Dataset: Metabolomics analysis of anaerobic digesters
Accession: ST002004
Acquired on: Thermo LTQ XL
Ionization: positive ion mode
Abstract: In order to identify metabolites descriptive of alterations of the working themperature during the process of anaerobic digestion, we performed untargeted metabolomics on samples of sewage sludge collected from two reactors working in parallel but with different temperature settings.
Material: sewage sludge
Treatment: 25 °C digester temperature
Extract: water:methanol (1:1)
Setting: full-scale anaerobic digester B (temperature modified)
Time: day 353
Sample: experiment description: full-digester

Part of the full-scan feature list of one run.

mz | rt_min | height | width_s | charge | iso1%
113.070 | 4.28 | 1.0e4 | 9 | - | -
168.933 | 4.35 | 9.5e3 | 16 | - | -
286.122 | 4.36 | 7.8e3 | 18 | - | -
60.044 | 4.38 | 3.0e5 | 7 | - | -
74.096 | 4.38 | 5.0e4 | 10 | - | -
230.174 | 4.38 | 1.4e4 | 7 | - | -
336.201 | 4.38 | 1.0e4 | 6 | - | -
143.081 | 4.39 | 1.3e4 | 63 | - | -
139.050 | 4.39 | 7.1e3 | 24 | - | -
466.227 | 4.41 | 1.6e4 | 14 | - | -
137.045 | 4.42 | 3.4e5 | 7 | - | -
152.959 | 4.44 | 1.6e4 | 14 | - | -
199.180 | 4.44 | 1.3e4 | 31 | - | -
198.922 | 4.44 | 1.0e4 | 10 | - | -
112.050 | 4.44 | 7.9e3 | 31 | - | -
164.110 | 4.45 | 1.6e5 | 30 | 1 | 6
64.016 | 4.45 | 1.0e4 | 9 | - | -
184.927 | 4.45 | 8.3e3 | 15 | - | -
325.072 | 4.45 | 7.2e3 | 8 | - | -
105.042 | 4.47 | 1.5e4 | 10 | - | -
88.075 | 4.49 | 3.8e5 | 11 | - | -
137.045 | 4.49 | 3.6e5 | 11 | - | -
213.054 | 4.49 | 1.2e4 | 49 | - | -
99.055 | 4.49 | 8.1e3 | 8 | - | -
83.060 | 4.52 | 2.1e4 | 6 | - | -
118.086 | 4.52 | 1.7e4 | 10 | - | -
59.060 | 4.53 | 2.3e5 | 12 | - | -
512.414 | 4.55 | 9.2e3 | 8 | - | -
267.171 | 4.55 | 8.8e3 | 7 | - | -
113.071 | 4.55 | 7.8e3 | 16 | - | -
64.015 | 4.58 | 3.5e5 | 5 | - | -
124.087 | 4.61 | 7.8e3 | 25 | - | -
114.091 | 4.63 | 8.8e3 | 6 | - | -
88.075 | 4.66 | 3.9e5 | 9 | - | -
60.044 | 4.66 | 3.6e5 | 14 | - | -
59.060 | 4.66 | 2.7e5 | 7 | - | -
283.026 | 4.66 | 9.6e3 | 52 | - | -
242.113 | 4.67 | 1.3e4 | 43 | - | -
263.009 | 4.69 | 1.5e4 | 29 | - | -
104.992 | 4.69 | 7.8e3 | 52 | - | -
287.116 | 4.70 | 6.7e4 | 47 | - | -
105.042 | 4.70 | 1.5e4 | 17 | - | -
286.108 | 4.70 | 1.3e4 | 16 | - | -
165.113 | 4.72 | 1.2e4 | 29 | - | -
69.044 | 4.73 | 1.7e5 | 14 | - | -
206.024 | 4.73 | 7.3e3 | 18 | - | -
82.052 | 4.73 | 7.0e3 | 38 | - | -
159.043 | 4.75 | 8.2e4 | 33 | - | -
88.075 | 4.76 | 3.7e5 | 11 | - | -
60.044 | 4.76 | 3.5e5 | 9 | - | -
137.045 | 4.76 | 3.2e5 | 8 | - | -
59.060 | 4.76 | 2.5e5 | 12 | - | -
112.895 | 4.76 | 1.0e4 | 11 | - | -
168.932 | 4.76 | 9.3e3 | 11 | - | -
268.096 | 4.78 | 1.3e4 | 19 | - | -
286.118 | 4.80 | 2.4e4 | 20 | - | -
114.091 | 4.80 | 1.4e4 | 28 | - | -
286.106 | 4.80 | 9.8e3 | 53 | - | -
307.043 | 4.81 | 2.0e4 | 69 | - | -
356.352 | 4.81 | 7.0e3 | 6 | - | -
286.108 | 4.83 | 1.3e4 | 5 | - | -
363.164 | 4.83 | 9.0e3 | 21 | - | -
322.185 | 4.83 | 8.6e3 | 12 | - | -
303.955 | 4.83 | 8.3e3 | 6 | - | -
274.266 | 4.86 | 1.0e4 | 12 | - | -
269.107 | 4.86 | 7.0e3 | 12 | - | -
111.066 | 4.89 | 1.6e4 | 18 | - | -
112.050 | 4.89 | 7.5e3 | 21 | - | -
325.072 | 4.90 | 7.7e3 | 27 | - | -
468.388 | 4.92 | 9.7e3 | 67 | - | -
59.060 | 4.93 | 2.6e5 | 6 | - | -
286.108 | 4.93 | 1.6e4 | 4 | - | -
112.895 | 4.93 | 9.2e3 | 7 | - | -
129.065 | 4.93 | 8.0e3 | 23 | - | -
88.075 | 4.95 | 3.7e5 | 13 | - | -
391.284 | 4.95 | 1.1e4 | 83 | - | -
380.191 | 4.97 | 1.7e4 | 15 | - | -
274.266 | 4.98 | 2.0e4 | 16 | 1 | 24
274.279 | 4.98 | 1.8e4 | 10 | - | -
401.120 | 4.98 | 7.5e3 | 9 | - | -
172.152 | 4.98 | 7.2e3 | 21 | - | -
274.258 | 5.00 | 8.9e3 | 26 | - | -
59.060 | 5.01 | 2.9e5 | 5 | - | -
179.972 | 5.01 | 1.6e4 | 12 | - | -
161.091 | 5.01 | 1.3e4 | 21 | - | -
268.097 | 5.01 | 1.0e4 | 13 | - | -
60.044 | 5.03 | 3.2e5 | 4 | - | -
388.253 | 5.03 | 2.1e4 | 74 | - | -
112.050 | 5.03 | 1.2e4 | 6 | - | -
210.079 | 5.03 | 9.5e3 | 75 | - | -
325.072 | 5.03 | 9.4e3 | 11 | - | -
82.052 | 5.03 | 7.8e3 | 25 | - | -
164.110 | 5.04 | 2.1e5 | 25 | - | -
69.044 | 5.04 | 1.8e5 | 16 | - | -
89.079 | 5.04 | 8.1e3 | 24 | - | -
214.988 | 5.04 | 8.1e3 | 13 | - | -
60.044 | 5.06 | 3.7e5 | 7 | 1 | 2
275.271 | 5.06 | 8.8e3 | 7 | - | -
104.992 | 5.06 | 7.5e3 | 7 | - | -
424.362 | 5.09 | 9.5e3 | 14 | - | -
268.097 | 5.10 | 1.5e4 | 7 | - | -
152.959 | 5.10 | 1.5e4 | 5 | - | -
88.075 | 5.12 | 3.4e5 | 11 | - | -
113.070 | 5.12 | 1.3e4 | 24 | - | -
326.066 | 5.12 | 7.4e3 | 42 | - | -
112.895 | 5.15 | 8.6e3 | 11 | - | -
144.982 | 5.17 | 1.2e5 | 57 | - | -
101.070 | 5.17 | 6.0e4 | 55 | - | -
397.294 | 5.17 | 9.1e3 | 51 | - | -
523.301 | 5.17 | 7.3e3 | 15 | - | -
60.044 | 5.18 | 3.4e5 | 9 | - | -
274.279 | 5.18 | 2.9e4 | 27 | - | -
275.271 | 5.18 | 7.7e3 | 11 | - | -
64.017 | 5.18 | 7.4e3 | 11 | - | -
88.075 | 5.20 | 3.0e5 | 6 | - | -
112.050 | 5.20 | 2.2e4 | 13 | - | -
274.259 | 5.23 | 9.6e3 | 9 | - | -
269.106 | 5.23 | 9.2e3 | 20 | - | -
168.933 | 5.24 | 1.1e4 | 10 | - | -
88.075 | 5.26 | 3.4e5 | 11 | - | -
59.060 | 5.27 | 3.2e5 | 4 | - | -
114.893 | 5.27 | 7.3e3 | 5 | - | -
370.331 | 5.29 | 1.4e4 | 12 | - | -
198.922 | 5.29 | 1.3e4 | 8 | - | -
378.321 | 5.29 | 9.8e3 | 23 | - | -
455.349 | 5.30 | 7.3e3 | 31 | - | -
274.286 | 5.32 | 1.2e4 | 16 | - | -
270.083 | 5.32 | 7.5e3 | 58 | - | -
59.060 | 5.33 | 3.2e5 | 5 | - | -
177.032 | 5.35 | 4.7e4 | 68 | - | -
307.036 | 5.35 | 1.6e4 | 39 | - | -
131.081 | 5.35 | 9.0e3 | 28 | - | -
79.991 | 5.35 | 9.0e3 | 5 | - | -
274.293 | 5.35 | 8.1e3 | 13 | - | -
370.295 | 5.36 | 3.7e4 | 181 | - | -
165.113 | 5.36 | 1.9e4 | 7 | - | -
141.065 | 5.36 | 1.3e4 | 20 | - | -
274.260 | 5.36 | 1.1e4 | 16 | - | -
122.096 | 5.36 | 7.9e3 | 13 | - | -
123.091 | 5.38 | 2.1e4 | 28 | - | -
251.069 | 5.39 | 1.4e4 | 74 | - | -
223.038 | 5.39 | 9.3e3 | 21 | - | -
59.060 | 5.43 | 3.9e5 | 7 | - | -
60.044 | 5.43 | 3.0e5 | 5 | - | -
210.079 | 5.43 | 9.0e3 | 39 | - | -
269.080 | 5.44 | 7.5e4 | 71 | - | -
300.965 | 5.44 | 1.1e4 | 67 | - | -
414.321 | 5.46 | 4.0e4 | 261 | - | -
286.120 | 5.46 | 1.7e4 | 35 | - | -
515.242 | 5.49 | 1.3e4 | 9 | - | -
228.195 | 5.49 | 1.2e4 | 10 | - | -
289.113 | 5.49 | 9.5e3 | 13 | - | -
459.352 | 5.49 | 7.9e3 | 9 | - | -
268.097 | 5.50 | 2.1e4 | 9 | 1 | 29
181.027 | 5.50 | 2.0e4 | 25 | - | -
165.113 | 5.50 | 1.9e4 | 8 | - | -
546.399 | 5.50 | 1.5e4 | 35 | - | -
288.117 | 5.52 | 1.3e4 | 31 | - | -
274.288 | 5.52 | 1.1e4 | 35 | - | -
523.301 | 5.52 | 7.0e3 | 6 | - | -
152.056 | 5.53 | 3.0e4 | 8 | - | -
326.066 | 5.53 | 1.1e4 | 34 | - | -
325.072 | 5.55 | 1.3e4 | 23 | - | -
113.045 | 5.55 | 9.9e3 | 30 | - | -
284.221 | 5.55 | 7.6e3 | 51 | - | -
386.238 | 5.56 | 1.5e4 | 31 | - | -
526.430 | 5.56 | 1.2e4 | 19 | - | -
233.915 | 5.58 | 8.0e3 | 16 | - | -
415.324 | 5.61 | 1.2e4 | 37 | - | -
200.902 | 5.62 | 2.1e4 | 58 | - | -
112.895 | 5.62 | 1.9e4 | 17 | - | -
79.991 | 5.62 | 1.2e4 | 5 | - | -
207.159 | 5.62 | 1.1e4 | 92 | - | -
64.016 | 5.62 | 7.2e3 | 8 | - | -
101.071 | 5.64 | 8.2e4 | 27 | - | -
288.109 | 5.64 | 7.5e4 | 71 | - | -
274.281 | 5.64 | 1.9e4 | 16 | - | -
286.105 | 5.64 | 1.6e4 | 12 | - | -
286.108 | 5.64 | 1.5e4 | 8 | - | -
114.091 | 5.64 | 1.4e4 | 10 | - | -
184.927 | 5.64 | 1.1e4 | 41 | - | -
286.099 | 5.64 | 7.8e3 | 9 | - | -
144.982 | 5.65 | 1.6e5 | 47 | - | -
435.250 | 5.65 | 9.8e3 | 43 | - | -
259.107 | 5.65 | 7.4e3 | 12 | - | -
325.073 | 5.67 | 1.4e4 | 8 | - | -
286.108 | 5.68 | 2.0e4 | 9 | - | -
104.992 | 5.68 | 1.3e4 | 21 | - | -
65.019 | 5.68 | 1.1e4 | 26 | - | -
397.294 | 5.68 | 1.0e4 | 24 | - | -
590.425 | 5.68 | 7.8e3 | 24 | - | -
103.955 | 5.68 | 7.7e3 | 15 | - | -
166.097 | 5.68 | 7.1e3 | 50 | - | -
69.044 | 5.70 | 2.1e5 | 34 | - | -
146.980 | 5.70 | 6.5e4 | 59 | - | -
96.921 | 5.70 | 1.5e4 | 9 | - | -
80.993 | 5.70 | 1.4e4 | 16 | - | -
198.922 | 5.70 | 8.4e3 | 40 | - | -
411.321 | 5.70 | 7.0e3 | 9 | - | -
89.079 | 5.72 | 8.5e3 | 15 | - | -
274.283 | 5.72 | 7.2e3 | 14 | - | -
81.987 | 5.73 | 6.4e4 | 29 | - | -
120.966 | 5.73 | 1.6e4 | 7 | - | -
200.022 | 5.73 | 1.3e4 | 30 | - | -
112.048 | 5.73 | 1.3e4 | 5 | - | -
318.300 | 5.75 | 9.2e4 | 29 | - | -
432.279 | 5.75 | 3.0e4 | 14 | - | -
553.208 | 5.75 | 2.0e4 | 6 | - | -
162.946 | 5.75 | 1.5e4 | 5 | - | -
124.087 | 5.75 | 1.1e4 | 10 | - | -
60.044 | 5.76 | 3.0e5 | 4 | - | -
325.072 | 5.76 | 1.4e4 | 7 | - | -
479.276 | 5.76 | 8.9e3 | 24 | - | -
364.091 | 5.76 | 8.6e3 | 50 | - | -
453.209 | 5.76 | 7.4e3 | 10 | - | -
83.060 | 5.78 | 3.3e4 | 59 | - | -
268.096 | 5.78 | 2.7e4 | 9 | - | -
112.053 | 5.78 | 9.5e3 | 9 | - | -
88.075 | 5.79 | 3.1e5 | 5 | - | -
111.066 | 5.79 | 4.9e4 | 26 | - | -
294.154 | 5.79 | 1.9e4 | 10 | - | -
114.892 | 5.79 | 1.2e4 | 34 | - | -
389.062 | 5.79 | 1.0e4 | 30 | - | -
288.117 | 5.79 | 9.8e3 | 15 | - | -
571.219 | 5.79 | 8.3e3 | 15 | - | -
214.988 | 5.79 | 6.9e3 | 53 | - | -
229.101 | 5.81 | 3.8e4 | 28 | - | -
124.086 | 5.81 | 2.2e4 | 52 | - | -
81.520 | 5.81 | 9.2e3 | 22 | - | -
433.283 | 5.81 | 7.1e3 | 10 | - | -
513.203 | 5.82 | 3.0e4 | 18 | 1 | 22
315.084 | 5.82 | 2.4e4 | 12 | - | -
165.109 | 5.82 | 1.9e4 | 17 | - | -
64.016 | 5.82 | 8.8e3 | 12 | - | -
165.113 | 5.84 | 2.5e4 | 10 | - | -
326.067 | 5.84 | 1.2e4 | 24 | - | -
398.001 | 5.84 | 9.1e3 | 38 | - | -
286.108 | 5.85 | 1.5e4 | 19 | - | -
104.992 | 5.85 | 1.4e4 | 10 | - | -
145.097 | 5.85 | 8.3e3 | 38 | - | -
88.075 | 5.87 | 2.4e5 | 4 | - | -
140.001 | 5.87 | 2.1e4 | 37 | - | -
286.120 | 5.87 | 1.8e4 | 21 | - | -
319.303 | 5.87 | 1.7e4 | 24 | - | -
391.224 | 5.87 | 8.9e3 | 38 | - | -
164.106 | 5.87 | 8.4e3 | 22 | - | -
274.267 | 5.87 | 7.6e3 | 13 | - | -
324.069 | 5.88 | 2.0e5 | 47 | - | -
372.347 | 5.88 | 2.4e4 | 45 | - | -
60.044 | 5.90 | 3.1e5 | 4 | - | -
268.103 | 5.90 | 1.5e5 | 37 | - | -
246.242 | 5.90 | 1.7e4 | 15 | - | -
113.047 | 5.90 | 9.3e3 | 8 | - | -
438.381 | 5.90 | 7.5e3 | 6 | - | -
69.044 | 5.91 | 1.8e5 | 4 | - | -
339.141 | 5.91 | 4.5e4 | 24 | 1 | 18
105.042 | 5.91 | 2.1e4 | 11 | - | -
362.326 | 5.91 | 8.0e3 | 15 | - | -
95.060 | 5.91 | 7.4e3 | 5 | - | -
394.351 | 5.91 | 7.0e3 | 7 | - | -
88.075 | 5.93 | 2.3e5 | 13 | - | -
112.895 | 5.93 | 2.1e4 | 29 | - | -
120.966 | 5.93 | 2.0e4 | 18 | - | -
114.091 | 5.93 | 1.2e4 | 6 | - | -
99.055 | 5.93 | 7.0e3 | 15 | - | -
182.948 | 5.94 | 1.8e4 | 12 | - | -
286.122 | 5.94 | 1.3e4 | 14 | - | -
166.974 | 5.94 | 1.0e4 | 15 | - | -
139.914 | 5.94 | 7.3e3 | 8 | - | -
152.959 | 5.96 | 1.2e4 | 25 | - | -
242.284 | 5.96 | 1.1e4 | 36 | - | -
267.057 | 5.97 | 7.8e3 | 29 | - | -
455.188 | 5.99 | 2.3e5 | 21 | 1 | 16
181.028 | 5.99 | 2.6e4 | 28 | - | -
113.070 | 5.99 | 2.0e4 | 38 | - | -
495.194 | 5.99 | 1.4e4 | 17 | - | -
206.024 | 5.99 | 7.8e3 | 9 | - | -
288.253 | 6.00 | 1.4e4 | 30 | - | -
448.275 | 6.00 | 9.4e3 | 28 | - | -
382.028 | 6.00 | 8.4e3 | 25 | - | -
286.150 | 6.02 | 5.2e4 | 17 | - | -
254.175 | 6.02 | 2.5e4 | 20 | - | -
250.079 | 6.02 | 1.8e4 | 24 | - | -
269.107 | 6.02 | 1.7e4 | 31 | - | -
609.175 | 6.02 | 7.4e3 | 8 | - | -
590.425 | 6.02 | 7.3e3 | 10 | - | -
424.363 | 6.02 | 7.3e3 | 37 | - | -
308.057 | 6.02 | 7.0e3 | 8 | - | -
325.073 | 6.03 | 1.7e4 | 23 | - | -
136.940 | 6.03 | 1.5e4 | 26 | - | -
430.264 | 6.03 | 1.1e4 | 34 | - | -
104.992 | 6.05 | 4.8e4 | 8 | - | -
80.947 | 6.05 | 7.4e3 | 9 | - | -
96.921 | 6.06 | 1.9e4 | 16 | - | -
379.147 | 6.06 | 1.0e4 | 17 | - | -
60.044 | 6.08 | 2.5e5 | 4 | - | -
266.053 | 6.09 | 7.7e4 | 25 | - | -
399.999 | 6.09 | 8.6e3 | 8 | - | -
139.914 | 6.09 | 8.4e3 | 18 | - | -
523.301 | 6.11 | 9.3e3 | 21 | - | -
471.182 | 6.12 | 2.1e4 | 24 | - | -
459.350 | 6.12 | 1.6e4 | 26 | - | -
453.332 | 6.12 | 1.5e4 | 18 | - | -
112.895 | 6.15 | 3.4e4 | 21 | - | -
120.966 | 6.15 | 2.2e4 | 13 | - | -
199.180 | 6.15 | 1.3e4 | 8 | - | -
452.394 | 6.15 | 7.8e3 | 7 | - | -
98.918 | 6.15 | 7.5e3 | 33 | - | -
81.044 | 6.17 | 1.0e4 | 11 | - | -
453.353 | 6.18 | 1.1e4 | 6 | - | -
190.012 | 6.20 | 2.1e4 | 23 | - | -
475.308 | 6.20 | 1.5e4 | 9 | - | -
290.085 | 6.20 | 1.4e4 | 16 | - | -
164.113 | 6.20 | 7.6e3 | 15 | - | -
307.063 | 6.20 | 7.0e3 | 19 | - | -
326.157 | 6.21 | 8.9e3 | 14 | - | -
498.400 | 6.23 | 1.1e4 | 25 | - | -
496.419 | 6.23 | 7.7e3 | 17 | - | -
491.298 | 6.25 | 3.8e5 | 14 | 1 | 23
60.044 | 6.25 | 2.4e5 | 5 | - | -
114.091 | 6.25 | 1.4e4 | 56 | - | -
511.395 | 6.26 | 1.2e5 | 17 | 1 | 23
306.059 | 6.26 | 7.0e4 | 31 | - | -
282.048 | 6.26 | 2.1e4 | 25 | - | -
475.310 | 6.26 | 1.5e4 | 4 | - | -
474.290 | 6.26 | 1.1e4 | 24 | - | -
455.349 | 6.28 | 2.5e4 | 23 | - | -
244.092 | 6.29 | 9.7e4 | 29 | - | -
497.234 | 6.29 | 1.2e4 | 20 | - | -
388.253 | 6.29 | 1.0e4 | 5 | - | -
381.152 | 6.29 | 8.5e3 | 10 | - | -
60.044 | 6.31 | 2.9e5 | 4 | - | -
64.015 | 6.31 | 2.0e5 | 5 | - | -
326.378 | 6.31 | 1.1e5 | 7 | 1 | 22
165.109 | 6.32 | 3.3e4 | 9 | - | -
360.222 | 6.32 | 2.0e4 | 23 | - | -
195.122 | 6.32 | 9.2e3 | 23 | - | -
365.178 | 6.32 | 8.2e3 | 10 | - | -
60.044 | 6.34 | 3.1e5 | 6 | - | -
476.306 | 6.34 | 2.6e4 | 23 | - | -
286.310 | 6.34 | 1.6e4 | 11 | - | -
117.113 | 6.34 | 8.8e3 | 15 | - | -
266.074 | 6.34 | 7.2e3 | 22 | - | -
407.205 | 6.35 | 3.6e4 | 24 | - | -
342.212 | 6.35 | 2.3e4 | 20 | - | -
104.992 | 6.37 | 1.5e4 | 5 | - | -
487.177 | 6.37 | 7.6e3 | 5 | - | -
370.331 | 6.37 | 7.5e3 | 18 | - | -
164.115 | 6.37 | 7.0e3 | 5 | - | -
300.201 | 6.37 | 6.9e3 | 18 | - | -
79.989 | 6.38 | 2.9e5 | 5 | - | -
344.166 | 6.38 | 9.5e3 | 10 | - | -
363.141 | 6.38 | 9.5e3 | 31 | - | -
245.096 | 6.38 | 8.2e3 | 30 | - | -
60.044 | 6.40 | 3.3e5 | 14 | - | -
406.202 | 6.40 | 1.3e5 | 34 | - | -
165.109 | 6.40 | 3.4e4 | 4 | - | -
385.263 | 6.40 | 1.1e4 | 5 | - | -
463.302 | 6.40 | 7.4e3 | 31 | - | -
101.071 | 6.41 | 3.3e5 | 11 | - | -
130.158 | 6.41 | 4.2e4 | 25 | - | -
302.268 | 6.41 | 1.5e4 | 6 | - | -
95.060 | 6.41 | 1.2e4 | 3 | - | -
292.275 | 6.41 | 9.8e3 | 9 | - | -
302.145 | 6.41 | 8.0e3 | 7 | - | -
146.093 | 6.41 | 7.5e3 | 22 | - | -
332.331 | 6.43 | 3.3e4 | 9 | 1 | 19
356.388 | 6.43 | 2.6e4 | 5 | - | -
270.315 | 6.43 | 2.3e4 | 5 | - | -
334.295 | 6.43 | 1.2e4 | 31 | - | -
230.247 | 6.44 | 2.9e4 | 16 | - | -
274.236 | 6.44 | 1.3e4 | 26 | - | -
286.106 | 6.44 | 7.8e3 | 6 | - | -
260.221 | 6.44 | 7.7e3 | 6 | - | -
101.071 | 6.46 | 3.3e5 | 8 | - | -
79.989 | 6.46 | 2.3e5 | 5 | - | -
118.086 | 6.46 | 4.1e4 | 10 | - | -
69.044 | 6.46 | 3.5e4 | 9 | - | -
288.289 | 6.46 | 9.4e3 | 8 | - | -
397.295 | 6.46 | 7.5e3 | 8 | - | -
304.299 | 6.49 | 2.7e5 | 8 | 1 | 17
274.254 | 6.50 | 2.2e4 | 5 | - | -
274.294 | 6.52 | 2.7e4 | 13 | - | -
391.352 | 6.52 | 9.6e3 | 18 | - | -
276.280 | 6.53 | 1.4e5 | 5 | 1 | 6
274.259 | 6.53 | 4.1e4 | 4 | - | -
328.320 | 6.53 | 2.8e4 | 47 | - | -
274.248 | 6.53 | 2.4e4 | 6 | - | -
274.300 | 6.53 | 2.3e4 | 14 | - | -
60.063 | 6.53 | 8.3e3 | 5 | - | -
408.209 | 6.55 | 7.7e3 | 14 | - | -
274.267 | 6.56 | 1.7e5 | 8 | 1 | 23
274.264 | 6.56 | 7.1e4 | 14 | - | -
274.284 | 6.56 | 5.6e4 | 6 | 1 | 16
358.342 | 6.56 | 5.4e4 | 7 | 1 | 16
274.257 | 6.56 | 3.7e4 | 17 | - | -
274.251 | 6.56 | 2.7e4 | 14 | - | -
520.331 | 6.56 | 2.4e4 | 13 | - | -
112.625 | 6.56 | 8.2e3 | 15 | - | -
79.989 | 6.58 | 2.1e5 | 6 | - | -
